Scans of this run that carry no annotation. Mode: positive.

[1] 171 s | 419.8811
110.066 [0.819] 112.043 [0.389] 114.098 [0.396] 127.082 [0.725] 129.098 [0.705] 136.077 [0.550] 143.114 [0.530] 150.065 [0.416] 155.077 [0.651] 156.081 [0.409] 167.089 [0.396] 171.072 [0.987] 173.122 [0.429] 183.142 [0.570] 196.081 [0.423] 211.150 [0.685] 226.115 [0.423] 236.156 [0.416] 240.100 [0.403] 252.118 [0.557] 260.136 [0.429] 261.134 [0.423] 268.125 [1.000] 277.089 [0.416] 279.101 [0.477] 282.115 [0.570] 285.163 [0.523] 286.139 [0.483] 310.853 [0.409] 312.165 [0.409] 313.160 [0.389] 319.158 [0.470] 323.842 [0.443] 336.161 [0.483]

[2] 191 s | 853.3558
115.085 [0.076] 154.058 [0.095] 155.071 [0.080] 213.087 [0.077] 217.076 [0.147] 242.109 [0.116] 243.107 [0.084] 253.117 [0.112] 261.301 [0.086] 300.115 [0.198] 312.123 [0.080] 325.135 [0.086] 327.167 [0.082] 342.127 [0.084] 353.143 [0.096] 366.118 [0.074] 407.189 [1.000] 408.191 [0.399] 409.187 [0.105] 410.162 [0.080] 422.067 [0.077] 429.161 [0.119] 447.170 [0.092] 448.173 [0.074] 451.174 [0.082] 471.169 [0.100] 508.369 [0.090] 540.723 [0.080] 587.225 [0.080] 643.174 [0.090] 688.283 [0.111] 704.247 [0.099] 755.300 [0.086] 776.298 [0.090] 808.004 [0.125] 813.477 [0.079]

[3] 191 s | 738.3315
82.936 [0.156] 112.045 [0.140] 129.096 [0.154] 155.080 [0.144] 168.034 [0.154] 177.172 [0.149] 191.003 [0.149] 203.099 [0.125] 214.121 [0.132] 224.114 [0.135] 228.129 [0.135] 234.152 [0.140] 238.114 [0.225] 239.103 [0.173] 249.082 [0.137] 256.126 [0.137] 259.124 [0.149] 299.126 [0.135] 313.076 [0.128] 318.108 [0.156] 325.155 [0.135] 343.165 [0.440] 367.192 [0.125] 410.170 [0.137] 411.020 [0.130] 447.201 [0.130] 486.216 [0.144] 490.230 [0.277] 508.237 [1.000] 509.238 [0.166] 511.269 [0.149] 574.242 [0.130] 597.283 [0.154] 614.246 [0.132] 683.807 [0.187] 738.334 [0.158]

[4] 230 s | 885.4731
132.981 [0.117] 202.126 [0.120] 203.097 [0.148] 209.101 [0.167] 226.113 [0.129] 229.115 [0.127] 229.154 [0.150] 244.124 [0.122] 258.986 [0.117] 300.154 [1.000] 301.152 [0.131] 327.218 [0.124] 335.093 [0.155] 358.220 [0.103] 375.105 [0.117] 377.198 [0.108] 402.171 [0.178] 441.198 [0.110] 484.843 [0.153] 490.313 [0.108] 521.170 [0.139] 522.859 [0.124] 542.992 [0.127] 543.223 [0.167] 552.170 [0.110] 568.854 [0.110] 600.139 [0.136] 657.344 [0.108] 681.076 [0.127] 687.118 [0.113] 687.259 [0.106] 716.721 [0.129] 718.265 [0.120] 803.344 [0.129] 878.174 [0.139] 885.477 [0.169]

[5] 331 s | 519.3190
140.079 [0.074] 162.050 [0.079] 167.041 [0.065] 213.015 [0.088] 214.943 [0.065] 217.061 [0.075] 223.130 [0.074] 229.040 [0.055] 233.034 [0.061] 243.076 [0.061] 245.179 [0.062] 258.031 [0.064] 258.919 [0.071] 260.162 [1.000] 261.163 [0.256] 278.182 [0.085] 287.847 [0.082] 299.092 [0.086] 324.104 [0.095] 339.229 [0.082] 353.214 [0.100] 357.189 [0.062] 362.832 [0.059] 368.061 [0.068] 376.889 [0.059] 384.995 [0.071] 392.981 [0.074] 396.876 [0.057] 397.372 [0.107] 400.103 [0.082] 404.193 [0.058] 410.291 [0.088] 414.882 [0.088] 421.215 [0.057] 430.944 [0.059] 517.324 [0.068]

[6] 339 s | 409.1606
75.915 [0.131] 84.079 [0.055] 119.078 [0.159] 128.100 [0.074] 136.923 [0.068] 137.126 [0.129] 145.056 [0.120] 155.024 [0.114] 160.060 [0.129] 173.133 [0.109] 177.166 [0.085] 181.043 [0.076] 184.091 [0.103] 202.098 [0.122] 226.986 [0.081] 241.081 [0.070] 248.091 [0.055] 249.050 [0.061] 252.125 [0.083] 266.101 [0.087] 266.874 [0.090] 278.932 [0.090] 284.192 [0.079] 297.934 [0.100] 304.264 [0.083] 335.195 [0.079] 341.227 [0.063] 348.206 [0.087] 363.373 [0.129] 379.162 [0.120] 395.060 [0.074] 409.160 [1.000]

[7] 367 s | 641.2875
110.063 [0.099] 119.082 [0.296] 122.075 [0.103] 136.129 [0.092] 138.021 [0.092] 144.024 [0.099] 161.098 [0.111] 166.035 [0.089] 182.106 [0.092] 209.127 [0.103] 227.115 [0.114] 227.139 [0.094] 233.077 [0.337] 236.076 [0.165] 242.070 [0.108] 243.020 [0.102] 273.106 [0.107] 299.298 [0.114] 300.110 [1.000] 301.118 [0.268] 301.176 [0.094] 309.145 [0.091] 337.134 [0.133] 343.110 [0.096] 345.124 [0.144] 367.146 [0.708] 376.156 [0.094] 415.200 [0.091] 422.113 [0.103] 434.182 [0.249] 434.309 [0.130] 434.685 [0.245] 435.186 [0.185] 435.686 [0.099] 437.198 [0.177] 570.239 [0.092]

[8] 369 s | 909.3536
156.068 [0.057] 219.104 [0.044] 269.119 [0.054] 277.083 [0.055] 292.106 [0.048] 299.178 [0.044] 311.039 [0.058] 337.317 [0.047] 346.140 [0.058] 369.267 [0.056] 415.194 [0.045] 436.971 [0.058] 437.192 [1.000] 438.196 [0.336] 439.202 [0.081] 453.157 [0.052] 455.194 [0.058] 457.207 [0.059] 471.154 [0.047] 471.990 [0.060] 489.159 [0.058] 490.142 [0.122] 491.140 [0.128] 491.343 [0.051] 493.124 [0.123] 493.334 [0.060] 494.129 [0.053] 495.144 [0.174] 496.143 [0.083] 497.142 [0.080] 499.161 [0.212] 499.240 [0.055] 500.225 [0.052] 509.136 [0.046] 641.164 [0.050] 848.391 [0.054]

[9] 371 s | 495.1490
81.068 [0.137] 104.100 [0.109] 120.992 [0.135] 135.077 [0.186] 158.997 [0.083] 166.066 [0.111] 168.999 [0.109] 184.073 [0.190] 185.096 [0.113] 226.124 [0.097] 232.831 [0.083] 235.185 [0.095] 249.154 [0.077] 260.206 [0.115] 285.135 [0.089] 288.904 [0.091] 289.117 [0.093] 295.086 [0.083] 295.124 [0.113] 303.121 [0.075] 311.937 [0.107] 322.274 [0.079] 337.200 [0.089] 341.220 [0.075] 371.111 [0.085] 396.092 [0.129] 403.885 [0.051] 405.028 [0.069] 427.241 [0.057] 433.733 [0.093] 437.191 [1.000] 438.196 [0.287] 439.191 [0.067] 441.138 [0.067] 442.262 [0.053] 453.139 [0.087]

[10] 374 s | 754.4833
135.001 [0.084] 136.059 [0.088] 146.975 [0.090] 169.951 [0.087] 184.072 [0.143] 184.183 [0.098] 252.943 [0.075] 277.900 [0.060] 282.984 [0.065] 305.038 [0.088] 334.867 [0.069] 338.175 [0.061] 339.181 [0.072] 344.138 [0.066] 393.229 [0.087] 397.312 [0.063] 435.528 [0.083] 437.190 [1.000] 437.260 [0.063] 438.193 [0.395] 438.270 [0.070] 439.203 [0.110] 440.192 [0.075] 454.164 [0.064] 465.285 [0.070] 497.216 [0.070] 513.131 [0.083] 567.142 [0.078] 606.167 [0.084] 609.014 [0.072] 612.498 [0.063] 614.576 [0.077] 625.103 [0.091] 635.258 [0.061] 675.065 [0.077] 713.068 [0.068]

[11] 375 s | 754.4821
86.091 [0.140] 103.056 [0.092] 147.060 [0.101] 150.977 [0.116] 160.037 [0.137] 174.824 [0.118] 175.024 [0.118] 184.069 [0.385] 193.910 [0.092] 240.843 [0.137] 280.238 [0.145] 301.292 [0.145] 318.292 [0.128] 336.229 [0.116] 340.291 [0.154] 384.764 [0.106] 394.373 [0.128] 404.812 [0.125] 414.861 [0.120] 430.196 [0.111] 437.191 [1.000] 437.278 [0.094] 438.191 [0.325] 439.196 [0.133] 440.190 [0.111] 453.155 [0.149] 497.327 [0.142] 501.160 [0.101] 511.115 [0.101] 516.898 [0.094] 523.022 [0.092] 572.504 [0.099] 629.174 [0.104] 629.613 [0.116] 660.833 [0.111] 738.981 [0.125]

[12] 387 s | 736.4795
89.933 [0.084] 120.986 [0.094] 134.038 [0.070] 164.007 [0.072] 170.143 [0.074] 175.114 [0.069] 176.062 [0.091] 184.070 [0.473] 185.086 [0.084] 187.939 [0.074] 253.029 [0.081] 253.146 [0.073] 279.029 [0.093] 292.096 [0.080] 321.244 [0.086] 337.113 [0.073] 381.205 [0.077] 396.398 [0.070] 437.193 [1.000] 437.254 [0.079] 437.290 [0.087] 438.197 [0.156] 438.254 [0.083] 439.201 [0.335] 440.867 [0.077] 478.334 [0.088] 502.805 [0.073] 506.019 [0.076] 558.992 [0.076] 566.997 [0.102] 591.536 [0.093] 592.818 [0.088] 594.682 [0.086] 614.942 [0.091] 681.061 [0.076] 689.131 [0.080]

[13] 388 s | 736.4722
133.105 [0.065] 141.029 [0.109] 184.070 [0.475] 185.012 [0.080] 185.073 [0.073] 251.264 [0.112] 283.277 [0.062] 292.052 [0.079] 310.251 [0.067] 322.267 [0.079] 328.989 [0.082] 349.243 [0.087] 367.238 [0.061] 379.058 [0.080] 379.112 [0.091] 381.081 [0.071] 412.976 [0.073] 435.173 [0.074] 437.191 [1.000] 437.275 [0.105] 438.199 [0.258] 446.836 [0.061] 472.863 [0.064] 473.209 [0.064] 483.233 [0.073] 499.911 [0.078] 515.115 [0.078] 539.860 [0.078] 556.325 [0.075] 560.299 [0.069] 566.887 [0.075] 604.593 [0.074] 605.380 [0.075] 607.216 [0.091] 610.232 [0.070] 704.332 [0.061]

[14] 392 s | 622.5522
104.108 [0.148] 117.991 [0.093] 125.024 [0.075] 133.111 [0.107] 252.260 [0.073] 253.069 [0.071] 254.060 [0.071] 282.278 [0.073] 283.021 [0.117] 286.180 [0.115] 322.268 [1.000] 323.116 [0.131] 323.261 [0.166] 332.931 [0.078] 333.308 [0.107] 339.276 [0.095] 342.899 [0.091] 348.933 [0.138] 350.994 [0.131] 394.965 [0.087] 401.168 [0.113] 405.148 [0.097] 429.145 [0.080] 432.901 [0.089] 437.194 [0.093] 446.956 [0.087] 457.142 [0.082] 476.005 [0.069] 488.350 [0.089] 495.771 [0.113] 498.884 [0.078] 501.030 [0.076] 507.244 [0.186] 530.146 [0.073] 537.141 [0.073] 566.323 [0.082]

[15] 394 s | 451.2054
66.079 [0.120] 80.047 [0.116] 83.078 [0.085] 95.081 [0.159] 109.095 [0.120] 118.915 [0.110] 124.009 [0.124] 125.000 [0.089] 161.014 [0.101] 162.940 [0.091] 172.151 [0.095] 173.963 [0.116] 177.161 [0.118] 198.043 [0.137] 205.192 [0.099] 216.200 [0.108] 219.221 [0.188] 239.727 [0.122] 240.097 [0.104] 254.276 [0.085] 257.248 [0.085] 282.282 [0.085] 294.188 [0.118] 298.164 [0.118] 313.273 [1.000] 314.273 [0.201] 316.384 [0.091] 332.822 [0.126] 333.138 [0.139] 339.217 [0.099] 354.204 [0.124] 379.080 [0.099] 383.143 [0.087] 388.266 [0.126] 425.177 [0.085] 430.106 [0.135]

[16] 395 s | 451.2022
95.082 [0.226] 109.098 [0.115] 123.114 [0.115] 125.092 [0.126] 138.126 [0.102] 139.107 [0.079] 141.164 [0.115] 148.896 [0.100] 163.036 [0.104] 167.965 [0.085] 176.070 [0.104] 187.155 [0.113] 198.043 [0.098] 199.144 [0.106] 232.953 [0.092] 238.971 [0.087] 239.234 [0.194] 248.929 [0.145] 257.244 [0.257] 275.246 [0.106] 282.276 [0.241] 282.303 [0.087] 289.002 [0.096] 296.290 [0.125] 304.206 [0.109] 313.271 [1.000] 314.192 [0.157] 324.111 [0.087] 337.204 [0.092] 351.040 [0.128] 368.188 [0.102] 369.134 [0.079] 384.165 [0.083] 408.288 [0.079] 437.186 [0.081] 451.207 [0.134]

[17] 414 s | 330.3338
81.068 [0.103] 84.039 [0.085] 86.057 [0.113] 88.068 [0.080] 93.064 [0.083] 99.039 [0.081] 103.003 [0.100] 106.081 [0.097] 107.076 [0.059] 122.968 [0.111] 135.107 [0.067] 138.100 [0.058] 163.087 [0.055] 179.036 [0.038] 179.111 [0.086] 187.073 [0.086] 232.070 [0.067] 249.135 [0.072] 255.304 [0.072] 286.305 [0.085] 294.315 [0.053] 312.314 [0.194] 328.722 [0.036] 330.332 [1.000]

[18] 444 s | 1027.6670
104.102 [0.210] 145.040 [0.063] 204.092 [0.070] 262.189 [0.053] 353.087 [0.051] 377.159 [0.052] 411.406 [0.048] 446.474 [0.053] 480.139 [0.062] 487.276 [0.190] 487.312 [0.057] 505.290 [0.057] 506.349 [0.053] 524.367 [0.065] 525.376 [0.109] 544.979 [0.063] 545.894 [0.064] 546.103 [0.082] 546.351 [1.000] 547.107 [0.062] 547.359 [0.416] 548.349 [0.190] 549.355 [0.049] 550.096 [0.059] 611.302 [0.064] 686.450 [0.049] 726.546 [0.099] 756.535 [0.068] 757.399 [0.054] 780.007 [0.061] 796.612 [0.071] 802.323 [0.062] 808.585 [0.079] 832.536 [0.070] 964.435 [0.063] 1027.669 [0.057]

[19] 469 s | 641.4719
86.091 [0.070] 103.032 [0.085] 109.098 [0.078] 133.084 [0.070] 141.118 [0.076] 145.083 [0.059] 174.874 [0.072] 204.075 [0.059] 250.143 [0.072] 269.021 [0.059] 271.109 [0.062] 305.243 [0.057] 321.238 [0.125] 322.251 [0.060] 326.240 [0.076] 329.220 [0.069] 341.308 [0.068] 342.786 [0.070] 343.117 [0.057] 343.219 [1.000] 344.224 [0.111] 344.262 [0.172] 345.236 [0.316] 346.284 [0.060] 347.207 [0.079] 356.205 [0.070] 373.222 [0.074] 399.196 [0.060] 402.260 [0.089] 441.840 [0.061] 491.087 [0.066] 499.284 [0.062] 539.272 [0.091] 628.402 [0.060] 639.378 [0.066] 639.428 [0.057]

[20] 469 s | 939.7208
151.075 [0.155] 184.064 [0.093] 204.083 [0.091] 272.072 [0.091] 279.052 [0.091] 337.274 [0.432] 343.219 [1.000] 344.224 [0.198] 345.127 [0.095] 360.163 [0.122] 389.316 [0.129] 443.291 [0.110] 473.243 [0.093] 491.188 [0.095] 505.343 [0.136] 526.333 [0.093] 543.282 [0.093] 567.488 [0.110] 570.048 [0.100] 607.029 [0.105] 610.285 [0.134] 642.579 [0.098] 647.482 [0.131] 654.059 [0.091] 662.572 [0.105] 712.240 [0.119] 721.416 [0.105] 725.523 [0.098] 756.551 [0.103] 757.581 [0.098] 767.537 [0.119] 851.827 [0.103] 855.702 [0.107] 861.527 [0.105] 920.684 [0.143] 937.541 [0.093]

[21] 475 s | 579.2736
119.082 [0.155] 123.114 [0.071] 131.010 [0.075] 142.940 [0.096] 172.049 [0.101] 174.194 [0.123] 184.076 [0.073] 197.040 [0.071] 203.981 [0.073] 239.226 [0.098] 242.905 [0.070] 252.138 [0.081] 259.015 [0.078] 271.109 [0.074] 273.146 [0.071] 281.194 [0.070] 293.204 [0.080] 297.129 [0.070] 308.272 [0.086] 308.901 [0.086] 336.189 [0.114] 337.203 [0.071] 341.352 [0.074] 349.328 [0.074] 353.124 [0.074] 367.207 [0.093] 369.141 [0.084] 409.417 [0.093] 427.180 [0.068] 439.408 [0.219] 443.291 [0.121] 455.110 [0.083] 467.371 [0.071] 575.415 [0.105] 577.458 [0.086] 579.274 [1.000]

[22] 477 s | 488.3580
90.971 [0.554] 122.889 [0.259] 124.932 [0.402] 133.091 [0.580] 138.075 [0.402] 152.054 [0.446] 168.034 [0.420] 179.141 [0.402] 184.073 [0.464] 187.019 [0.348] 189.159 [0.357] 193.994 [0.741] 199.038 [0.321] 227.955 [0.268] 228.168 [0.402] 272.907 [0.393] 273.137 [0.500] 279.029 [0.455] 305.219 [0.572] 308.304 [0.402] 338.904 [0.589] 343.220 [0.518] 368.199 [0.402] 377.226 [0.339] 385.241 [0.438] 420.759 [0.589] 425.318 [0.348] 435.268 [0.402] 446.408 [0.339] 462.884 [0.402] 469.175 [0.268] 469.326 [0.313] 470.278 [0.366] 481.357 [0.384] 484.446 [0.402] 488.364 [1.000]

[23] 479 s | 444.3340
84.076 [0.345] 95.081 [0.276] 133.066 [0.399] 140.067 [0.251] 147.111 [0.217] 155.885 [0.266] 169.043 [0.295] 170.050 [0.246] 174.152 [0.256] 184.070 [0.246] 191.141 [0.364] 226.092 [0.182] 263.075 [0.168] 272.834 [0.335] 278.093 [0.192] 293.187 [0.187] 297.297 [0.256] 324.326 [0.222] 335.694 [0.231] 341.176 [0.187] 351.162 [0.163] 359.338 [0.231] 377.310 [0.325] 378.299 [0.123] 390.106 [0.197] 401.332 [0.237] 402.217 [0.222] 433.175 [0.222] 444.335 [1.000]

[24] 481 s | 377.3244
96.854 [0.195] 105.060 [0.210] 121.095 [0.171] 148.082 [0.198] 150.099 [0.195] 151.094 [0.179] 169.002 [0.202] 174.081 [0.144] 181.123 [0.179] 182.082 [1.000] 183.083 [0.234] 184.078 [0.401] 195.090 [0.156] 196.106 [0.160] 229.067 [0.230] 251.149 [0.249] 253.269 [0.136] 264.256 [0.175] 274.201 [0.148] 279.188 [0.148] 286.036 [0.288] 291.919 [0.144] 307.275 [0.234] 358.110 [0.144] 359.349 [0.089] 362.253 [0.187] 375.297 [0.128]

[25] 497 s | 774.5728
98.980 [0.085] 127.143 [0.066] 151.144 [0.087] 162.050 [0.069] 181.166 [0.073] 183.822 [0.092] 184.070 [1.000] 185.070 [0.264] 204.081 [0.071] 208.076 [0.071] 209.092 [0.081] 209.127 [0.078] 245.219 [0.065] 252.267 [0.065] 265.269 [0.075] 279.267 [0.074] 299.184 [0.070] 318.303 [0.082] 339.305 [0.073] 365.921 [0.069] 370.357 [0.073] 378.121 [0.070] 498.351 [0.069] 502.322 [0.077] 510.374 [0.069] 542.497 [0.078] 591.517 [0.067] 626.560 [0.066] 631.481 [0.067] 633.573 [0.100] 686.544 [0.065] 703.598 [0.081] 754.595 [0.069] 758.551 [0.092] 772.571 [0.087] 774.568 [0.087]

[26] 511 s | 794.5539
135.115 [0.168] 155.109 [0.188] 162.955 [0.230] 179.146 [0.182] 184.069 [1.000] 185.076 [0.301] 186.069 [0.173] 196.131 [0.179] 212.832 [0.205] 229.205 [0.205] 233.150 [0.173] 265.259 [0.253] 277.210 [0.219] 299.195 [0.185] 335.221 [0.170] 350.213 [0.173] 351.242 [0.173] 354.265 [0.168] 495.400 [0.327] 496.412 [0.188] 535.443 [0.241] 536.439 [0.185] 603.552 [0.315] 605.558 [0.358] 606.552 [0.483] 612.523 [0.168] 618.595 [0.287] 635.532 [0.733] 636.406 [0.287] 636.468 [0.185] 636.527 [0.239] 649.604 [0.173] 653.530 [0.210] 676.606 [0.185] 737.469 [0.256] 737.558 [0.179]

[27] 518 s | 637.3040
136.054 [0.093] 140.065 [0.108] 148.081 [0.097] 151.008 [0.099] 154.950 [0.110] 157.048 [0.126] 175.142 [0.097] 184.071 [0.268] 205.050 [0.099] 209.037 [0.102] 239.049 [0.110] 264.259 [0.099] 264.285 [0.113] 292.996 [0.091] 337.022 [0.216] 338.013 [0.123] 339.019 [0.113] 341.293 [0.097] 380.273 [0.104] 393.081 [0.273] 394.112 [0.106] 395.103 [0.100] 414.257 [0.123] 420.752 [0.095] 429.281 [0.100] 469.122 [0.180] 506.344 [0.104] 525.174 [0.383] 525.181 [0.310] 526.183 [0.121] 549.560 [0.104] 581.239 [1.000] 582.245 [0.388] 583.264 [0.299] 635.312 [0.097] 637.304 [0.201]

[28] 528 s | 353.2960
98.980 [0.145] 99.057 [0.082] 101.036 [0.102] 113.081 [0.131] 121.104 [0.082] 124.998 [0.147] 127.152 [0.076] 143.119 [0.110] 144.131 [0.084] 148.087 [0.118] 150.065 [0.088] 152.002 [0.102] 161.032 [0.122] 166.058 [0.094] 184.070 [1.000] 185.070 [0.173] 198.186 [0.118] 198.219 [0.116] 211.052 [0.104] 229.103 [0.110] 230.149 [0.106] 241.127 [0.076] 251.122 [0.114] 256.265 [0.080] 264.265 [0.560] 264.302 [0.094] 265.264 [0.205] 282.269 [0.092] 285.307 [0.074] 294.196 [0.074] 295.274 [0.125] 296.146 [0.102] 302.187 [0.092] 313.023 [0.120] 334.300 [0.127] 351.170 [0.070]

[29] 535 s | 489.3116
102.062 [0.058] 110.066 [0.053] 131.087 [0.060] 132.107 [0.077] 138.091 [0.058] 140.063 [0.065] 141.053 [0.102] 155.010 [0.081] 186.137 [0.071] 201.048 [0.134] 202.056 [0.074] 211.090 [0.050] 232.198 [0.051] 252.138 [0.069] 257.887 [0.070] 264.031 [0.069] 281.185 [0.046] 311.176 [0.058] 313.179 [0.052] 314.372 [0.077] 319.177 [0.062] 363.173 [0.052] 369.331 [0.086] 386.174 [0.048] 419.226 [0.062] 424.309 [0.055] 426.335 [0.059] 455.547 [0.051] 469.368 [0.080] 473.287 [0.057] 475.313 [0.045] 486.364 [0.055] 487.323 [0.050] 487.351 [0.060] 487.399 [0.058] 489.311 [1.000]

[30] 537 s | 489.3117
67.066 [0.061] 85.034 [0.058] 95.084 [0.082] 101.054 [0.065] 102.062 [0.080] 110.099 [0.069] 120.080 [0.079] 135.117 [0.080] 136.925 [0.073] 154.078 [0.080] 159.040 [0.057] 173.018 [0.075] 180.129 [0.062] 183.020 [0.054] 195.007 [0.114] 201.048 [0.054] 201.071 [0.065] 218.925 [0.050] 225.154 [0.049] 249.067 [0.054] 314.245 [0.058] 361.229 [0.072] 363.164 [0.060] 369.327 [0.068] 372.273 [0.053] 425.194 [0.060] 435.384 [0.058] 443.359 [0.075] 448.270 [0.069] 448.367 [0.050] 471.282 [0.060] 475.266 [0.057] 485.430 [0.051] 487.495 [0.051] 487.539 [0.059] 489.311 [1.000]

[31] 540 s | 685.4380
50.067 [0.168] 99.071 [0.219] 119.076 [0.168] 124.996 [0.138] 165.838 [0.133] 168.171 [0.198] 170.128 [0.133] 184.076 [0.312] 184.883 [0.130] 203.105 [0.146] 227.123 [0.133] 237.229 [0.222] 256.093 [0.152] 264.260 [0.138] 271.254 [0.198] 271.961 [0.125] 273.771 [0.154] 274.202 [0.144] 280.239 [0.127] 283.259 [0.125] 335.075 [0.157] 347.129 [0.141] 367.238 [0.130] 501.344 [0.152] 534.304 [0.160] 536.176 [0.127] 537.331 [0.125] 552.332 [0.184] 575.492 [0.152] 599.506 [0.144] 609.406 [0.133] 630.458 [0.149] 640.602 [0.149] 674.137 [0.168] 683.579 [0.144] 685.438 [1.000]

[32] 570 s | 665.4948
81.066 [0.149] 93.072 [0.118] 104.960 [0.118] 109.104 [0.146] 123.081 [0.110] 125.132 [0.113] 133.084 [0.130] 138.050 [0.116] 175.116 [0.113] 177.111 [0.115] 185.114 [0.104] 209.026 [0.106] 248.204 [0.103] 252.262 [0.175] 264.265 [0.502] 269.123 [0.101] 275.196 [0.146] 282.275 [0.291] 353.230 [0.142] 406.350 [0.122] 407.208 [0.122] 439.193 [0.161] 495.256 [0.175] 496.265 [0.099] 497.261 [0.104] 503.498 [0.226] 523.476 [0.260] 524.498 [0.115] 551.323 [0.281] 552.328 [0.125] 599.593 [0.108] 607.385 [0.111] 616.598 [0.115] 628.610 [0.122] 663.469 [0.272] 665.496 [1.000]

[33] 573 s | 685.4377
95.079 [0.150] 109.095 [0.120] 120.959 [0.133] 123.125 [0.116] 147.113 [0.116] 153.127 [0.137] 155.106 [0.173] 163.107 [0.122] 170.123 [0.124] 173.110 [0.118] 183.206 [0.118] 184.071 [0.179] 229.142 [0.150] 249.224 [0.127] 270.176 [0.120] 273.188 [0.127] 277.211 [0.226] 293.203 [0.135] 301.210 [0.124] 309.163 [0.124] 313.189 [0.133] 336.364 [0.118] 339.291 [0.460] 486.481 [0.133] 494.379 [0.131] 496.272 [0.217] 523.470 [0.116] 534.411 [0.129] 542.500 [0.156] 545.437 [0.143] 554.343 [0.118] 643.435 [0.114] 650.501 [0.116] 681.625 [0.122] 683.439 [0.285] 685.439 [1.000]

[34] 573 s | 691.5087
72.020 [0.076] 141.123 [0.076] 153.191 [0.081] 161.082 [0.077] 175.148 [0.094] 178.123 [0.074] 184.072 [0.236] 185.077 [0.069] 191.061 [0.070] 204.118 [0.083] 219.186 [0.074] 221.225 [0.074] 242.011 [0.088] 251.233 [0.091] 264.267 [0.068] 266.848 [0.078] 273.182 [0.070] 353.236 [0.138] 409.263 [0.069] 410.138 [0.083] 417.238 [0.076] 481.352 [0.087] 483.369 [0.091] 505.344 [0.072] 548.559 [0.072] 551.505 [0.088] 552.527 [0.121] 575.515 [0.072] 619.514 [0.073] 634.427 [0.081] 667.920 [0.078] 688.477 [0.074] 688.680 [0.073] 689.498 [0.135] 689.564 [0.101] 691.512 [1.000]

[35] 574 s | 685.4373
117.069 [0.152] 121.092 [0.237] 125.109 [0.171] 133.079 [0.152] 137.113 [0.130] 141.088 [0.128] 142.051 [0.158] 149.136 [0.128] 150.052 [0.150] 151.107 [0.150] 164.006 [0.156] 172.093 [0.135] 184.065 [0.383] 203.125 [0.160] 227.120 [0.130] 248.232 [0.145] 249.217 [0.158] 268.295 [0.162] 283.265 [0.137] 292.184 [0.141] 317.206 [0.124] 335.231 [0.182] 337.280 [0.273] 339.285 [0.333] 363.165 [0.128] 369.265 [0.229] 393.292 [0.192] 449.153 [0.147] 493.390 [0.126] 496.267 [0.216] 532.131 [0.143] 533.419 [0.145] 608.372 [0.150] 609.387 [0.169] 617.508 [0.128] 685.434 [1.000]

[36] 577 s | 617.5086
93.064 [0.134] 101.066 [0.148] 104.073 [0.142] 107.078 [0.104] 123.052 [0.104] 145.095 [0.093] 162.037 [0.106] 172.049 [0.087] 183.086 [0.093] 188.918 [0.091] 211.046 [0.106] 217.067 [0.093] 263.232 [0.108] 267.237 [0.140] 272.101 [0.114] 314.269 [0.106] 327.260 [0.091] 329.248 [0.195] 330.248 [0.110] 337.221 [0.093] 353.281 [0.112] 361.326 [0.118] 391.311 [0.094] 402.324 [0.116] 414.274 [0.102] 415.250 [0.091] 420.247 [0.130] 447.364 [0.096] 489.361 [0.096] 531.356 [0.122] 557.422 [0.100] 603.492 [0.104] 614.435 [0.124] 615.432 [0.132] 615.550 [0.089] 617.504 [1.000]

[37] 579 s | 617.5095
89.058 [0.105] 99.077 [0.122] 132.100 [0.122] 133.082 [0.122] 138.096 [0.118] 159.100 [0.127] 186.220 [0.131] 195.016 [0.118] 195.995 [0.096] 199.970 [0.102] 201.152 [0.091] 227.124 [0.096] 232.067 [0.116] 264.269 [0.136] 265.272 [0.089] 279.138 [0.104] 280.308 [0.095] 308.007 [0.107] 313.273 [0.131] 329.242 [0.095] 330.245 [0.089] 347.235 [0.127] 353.281 [0.135] 370.341 [0.105] 408.304 [0.091] 409.301 [0.093] 416.994 [0.115] 447.066 [0.091] 531.331 [0.093] 560.280 [0.109] 579.518 [0.115] 597.448 [0.091] 602.361 [0.100] 602.541 [0.091] 615.581 [0.102] 617.509 [1.000]

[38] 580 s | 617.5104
89.058 [0.185] 104.104 [0.162] 130.061 [0.119] 147.114 [0.130] 151.107 [0.114] 165.163 [0.135] 173.133 [0.162] 177.122 [0.144] 187.016 [0.105] 187.887 [0.137] 190.057 [0.156] 193.131 [0.130] 215.127 [0.108] 226.041 [0.121] 245.076 [0.146] 271.106 [0.137] 273.288 [0.103] 283.121 [0.110] 305.105 [0.140] 305.254 [0.108] 329.236 [0.149] 351.260 [0.121] 357.190 [0.110] 465.299 [0.110] 520.435 [0.117] 531.341 [0.112] 547.313 [0.124] 556.335 [0.133] 577.380 [0.108] 592.527 [0.144] 596.590 [0.112] 612.681 [0.105] 615.490 [0.128] 615.529 [0.133] 615.581 [0.172] 617.512 [1.000]

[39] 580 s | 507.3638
85.024 [0.091] 105.063 [0.141] 109.025 [0.093] 111.115 [0.131] 132.096 [0.104] 162.116 [0.093] 174.142 [0.139] 187.144 [0.091] 195.086 [0.100] 205.116 [0.131] 208.200 [0.108] 240.162 [0.081] 245.185 [0.071] 247.150 [0.104] 254.242 [0.093] 265.172 [0.085] 280.266 [0.073] 293.242 [0.096] 298.103 [0.124] 307.293 [0.089] 308.304 [0.108] 316.243 [0.106] 335.259 [0.131] 336.303 [0.083] 339.764 [0.071] 349.804 [0.102] 373.302 [0.073] 376.219 [0.071] 377.338 [0.108] 393.206 [0.106] 399.281 [0.083] 463.340 [0.083] 467.329 [0.081] 505.304 [0.093] 505.385 [0.068] 507.360 [1.000]

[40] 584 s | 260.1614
67.025 [0.127] 92.043 [0.127] 104.047 [0.146] 105.052 [0.047] 118.058 [0.159] 128.055 [0.211] 132.074 [0.171] 134.068 [0.136] 136.033 [0.112] 146.059 [0.119] 147.062 [0.407] 147.125 [0.060] 148.067 [0.189] 159.077 [0.092] 161.044 [0.144] 170.101 [0.149] 172.065 [0.127] 173.104 [0.119] 175.058 [1.000] 175.105 [0.164] 176.062 [0.146] 187.048 [0.099] 188.066 [0.305] 189.076 [0.112] 190.084 [0.131] 196.084 [0.102] 200.149 [0.099] 203.068 [0.069] 210.094 [0.062] 219.139 [0.104] 248.251 [0.139] 260.163 [0.531]

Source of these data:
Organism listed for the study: Homo sapiens
MS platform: maXis
Preparation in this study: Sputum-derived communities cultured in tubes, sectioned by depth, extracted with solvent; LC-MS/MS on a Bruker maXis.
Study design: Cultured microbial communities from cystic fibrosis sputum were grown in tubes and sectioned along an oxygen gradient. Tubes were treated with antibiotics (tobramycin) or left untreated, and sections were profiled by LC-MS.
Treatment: untreated
Material: sputum culture section
Project: 3D WinCF Tubes
Keywords: cystic fibrosis
